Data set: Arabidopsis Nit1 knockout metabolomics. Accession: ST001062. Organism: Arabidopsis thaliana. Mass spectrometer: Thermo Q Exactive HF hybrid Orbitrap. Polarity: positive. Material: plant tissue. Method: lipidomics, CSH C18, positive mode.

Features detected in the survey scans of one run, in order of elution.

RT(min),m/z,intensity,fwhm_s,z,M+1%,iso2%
9.15,492.405,5.0e5,5,-,-,-
9.15,313.289,4.9e5,2,-,-,-
9.15,812.303,4.9e5,2,-,-,-
9.15,355.336,4.9e5,3,-,-,-
9.15,543.493,4.7e5,3,1,34,-
9.15,396.371,4.6e5,2,-,-,-
9.15,529.478,4.5e5,3,1,29,-
9.15,557.509,4.5e5,4,-,-,-
9.16,995.333,2.9e6,3,1,86,48
9.16,994.332,2.8e6,3,-,-,-
9.16,268.300,1.5e6,8,1,18,-
9.16,847.649,8.7e5,4,1,66,62
9.16,439.394,5.3e5,3,-,-,-
9.16,1039.888,4.5e5,4,-,-,-
9.18,131.163,2.1e6,3,-,-,-
9.18,864.633,6.2e5,5,1,75,-
9.22,413.267,3.4e6,4,1,25,-
9.22,209.081,1.7e6,4,1,15,-
9.22,654.619,1.3e6,5,1,40,-
9.22,324.217,1.1e6,6,-,-,-
9.22,317.115,6.7e5,3,1,13,-
9.22,842.724,6.5e5,4,-,-,-
9.22,703.622,6.3e5,2,1,41,-
9.22,706.651,5.0e5,3,-,-,-
9.22,698.667,4.9e5,3,1,44,-
9.22,279.141,4.5e5,7,-,-,-
9.25,1113.292,1.0e6,4,-,-,-
9.25,1198.394,6.0e5,4,1,117,-
9.26,125.591,3.4e6,3,3,14,-
9.26,125.480,3.3e6,4,3,31,-
9.26,125.810,3.1e6,3,-,-,-
9.26,125.369,2.9e6,3,-,-,-
9.26,282.574,2.7e6,3,2,39,-
9.26,282.324,2.7e6,3,-,-,-
9.26,282.074,2.3e6,3,-,-,-
9.26,1180.328,2.2e6,4,1,88,56
9.26,1156.330,1.9e6,5,1,95,78
9.26,282.824,1.8e6,3,2,25,-
9.26,782.719,1.8e6,4,1,55,-
9.26,1155.328,1.6e6,4,-,-,-
9.26,1129.171,1.5e6,4,1,100,66
9.26,282.584,1.5e6,3,2,40,-
9.26,282.334,1.5e6,4,-,-,-
9.26,1179.329,1.5e6,4,-,-,-
9.26,1129.435,1.4e6,3,1,91,59
9.26,282.084,1.4e6,3,-,-,-
9.26,1114.292,1.2e6,3,1,95,59
9.26,282.833,1.0e6,3,-,-,-
9.26,1129.200,8.9e5,3,1,96,-
9.26,1129.506,6.7e5,3,1,91,-
9.26,126.032,5.6e5,3,-,-,-
9.29,787.580,2.0e6,5,1,71,29
9.29,829.566,9.0e5,4,1,66,21
9.29,557.436,4.3e5,2,-,-,-
9.30,304.208,8.0e5,2,-,-,-
9.30,599.483,5.0e5,2,-,-,-
9.30,191.659,4.1e6,3,2,16,-
9.30,191.665,2.8e6,3,2,18,-
9.30,191.910,2.4e6,3,-,-,-
9.30,151.076,1.7e6,2,-,-,-
9.30,191.915,1.5e6,3,-,-,-
9.30,964.838,1.2e6,3,1,64,-
9.30,543.494,7.4e5,5,-,-,-
9.30,793.662,6.9e5,3,-,-,-
9.30,915.686,6.7e5,5,1,91,-
9.30,409.384,6.5e5,3,-,-,-
9.30,667.546,6.2e5,3,-,-,-
9.30,463.357,5.7e5,2,-,-,-
9.30,531.421,5.7e5,2,-,-,-
9.30,489.373,5.1e5,2,-,-,-
9.30,223.685,4.6e5,3,-,-,-
9.30,1008.839,4.4e5,4,-,-,-
9.30,679.619,4.4e5,2,-,-,-
9.34,873.695,1.6e6,6,1,73,23
9.36,880.719,2.9e6,3,1,67,23
9.36,706.651,1.8e6,6,1,52,19
9.36,885.675,1.2e6,2,1,71,16
9.36,324.217,9.9e5,37,-,-,-
9.36,863.692,7.0e5,3,1,59,-
9.36,786.749,6.5e5,4,-,-,-
9.36,167.034,6.2e5,3,-,-,-
9.36,323.197,5.8e5,17,-,-,-
9.40,994.860,5.6e5,6,1,74,-
9.40,999.815,4.4e5,5,1,91,31
9.45,413.267,3.3e6,31,1,29,5
9.45,209.081,1.3e6,3,-,-,-
9.45,216.923,8.3e5,67,-,-,-
9.45,856.740,5.1e5,4,1,62,-
9.45,644.599,4.5e5,4,1,52,-
9.45,861.695,4.3e5,4,1,52,-
9.45,543.493,4.3e5,5,1,41,-
9.46,130.161,4.5e5,21,-,-,-
9.46,214.102,1.4e6,19,-,-,-
9.46,214.109,4.6e5,2,-,-,-
9.47,317.115,6.5e5,10,-,-,-
9.48,160.076,8.4e5,4,-,-,-
9.48,1188.322,6.3e5,3,1,91,93
9.51,214.071,5.2e5,3,-,-,-
9.51,999.816,4.4e5,6,1,71,-
9.55,727.674,2.9e6,4,1,57,13
9.56,687.682,3.9e6,3,1,53,12
9.56,704.708,1.7e6,3,1,44,11
9.56,896.788,5.6e5,3,1,54,34
9.56,642.619,4.4e5,2,-,-,-
9.56,1068.351,3.5e6,3,1,105,105
9.56,981.808,6.2e5,4,1,86,-
9.57,1016.845,4.3e6,5,-,-,-
9.57,780.667,5.4e5,3,-,-,-
9.57,369.352,4.6e5,5,-,-,-
9.59,214.080,1.7e6,20,-,-,-
9.59,279.146,4.6e5,8,-,-,-
9.59,1017.848,3.3e6,4,1,40,-
9.59,1021.800,2.7e6,4,1,75,32
9.59,772.698,1.0e6,4,1,67,20
9.59,477.446,6.7e5,4,1,37,-
9.59,749.624,6.3e5,4,1,68,-
9.59,679.619,4.7e5,9,-,-,-
9.59,844.741,4.5e5,7,-,-,-
9.59,777.653,4.3e5,3,-,-,-
9.62,133.590,1.1e6,4,3,13,-
9.64,214.102,1.5e6,19,-,-,-
9.64,133.701,9.4e5,3,3,19,-
9.64,133.812,7.3e5,3,-,-,-
9.64,812.639,5.6e5,4,1,54,-
9.64,795.612,4.9e5,4,-,-,-
9.64,133.923,4.2e5,3,-,-,-
9.66,130.161,4.7e5,17,-,-,-
9.67,409.384,9.9e5,4,1,30,-
9.67,658.614,5.7e5,3,1,43,-
9.67,687.606,4.3e5,2,1,52,-
9.69,875.711,4.8e6,5,1,66,23
9.69,901.727,4.3e6,5,1,62,21
9.69,994.860,1.6e6,7,-,-,-
9.69,891.685,4.7e5,4,1,42,-
9.69,996.867,4.4e5,7,-,-,-
9.72,995.864,1.0e6,6,-,-,-
9.72,999.816,9.7e5,7,1,74,39
9.72,679.619,5.3e5,4,1,52,-
9.73,726.699,9.3e5,4,-,-,-
9.75,731.654,1.2e6,4,1,53,-
9.75,727.702,5.1e5,4,-,-,-
9.76,922.787,5.0e5,5,1,71,-
9.82,966.828,5.0e5,4,-,-,-
9.84,817.759,9.5e5,4,1,67,25
9.85,857.752,1.6e6,5,1,80,33
9.86,682.651,2.2e6,7,1,51,12
9.86,826.745,8.7e5,4,1,73,25
9.88,687.607,8.6e5,6,1,48,8
9.89,812.729,2.7e6,3,1,60,18
9.89,545.509,1.4e6,3,1,43,11
9.89,817.685,9.7e5,3,1,79,17
9.89,129.102,5.4e5,141,-,-,-
9.89,711.550,4.5e5,3,1,53,-
9.90,297.258,6.8e5,3,1,20,-
9.90,369.352,4.2e5,4,-,-,-
9.91,1142.369,2.2e6,4,1,113,-
9.92,664.604,4.3e5,4,1,58,-
9.93,141.001,4.4e6,111,-,-,-
9.93,160.023,6.5e5,29,-,-,-
10.00,774.714,6.8e5,4,1,57,-
10.00,477.446,4.9e5,5,1,48,-
10.00,317.115,4.9e5,9,1,12,-
10.01,817.685,8.3e5,4,1,52,-
10.02,545.509,2.6e6,4,1,42,12
10.06,877.727,4.8e6,3,1,65,19
10.06,846.756,1.8e6,4,1,64,-
10.06,851.712,8.7e5,4,1,81,22
10.09,898.787,4.3e6,4,1,61,23
10.09,709.591,4.3e6,3,1,46,15
10.09,903.743,1.5e6,5,1,64,20
10.09,670.651,1.3e6,3,1,46,-
10.09,839.669,1.2e6,4,1,63,-
10.09,687.609,6.8e5,3,1,64,-
10.09,130.162,5.2e5,18,-,-,-
10.09,341.321,4.8e5,3,-,-,-
10.09,308.208,4.4e5,50,-,-,-
10.09,532.440,4.3e5,4,-,-,-
10.11,1014.829,3.7e6,4,1,71,30
10.11,1019.784,1.4e6,10,1,79,39
10.11,191.071,1.1e6,8,-,-,-
10.11,1022.892,1.1e6,6,1,86,29
10.11,747.609,7.3e5,4,1,62,-
10.11,299.274,6.9e5,3,1,9,-
10.11,203.180,5.2e5,3,-,-,-
10.16,924.803,5.2e5,6,1,66,-
10.17,681.634,9.1e5,4,1,54,-
10.17,1027.847,5.7e5,6,1,88,36
10.19,323.197,5.1e5,9,-,-,-
10.19,317.115,4.9e5,9,-,-,-
10.19,279.177,4.8e5,43,-,-,-
10.21,759.685,4.3e6,4,1,54,15
10.21,686.646,2.1e6,4,1,49,19
10.21,719.692,8.5e5,4,1,53,-
10.21,397.368,6.8e5,4,-,-,-
10.22,790.781,3.0e6,3,1,61,16
10.22,425.802,5.9e5,5,2,45,-
10.23,214.071,4.5e5,13,-,-,-
10.25,749.624,6.9e5,4,1,58,11
10.25,130.162,5.1e5,8,-,-,-
10.25,814.745,4.4e5,4,1,56,-
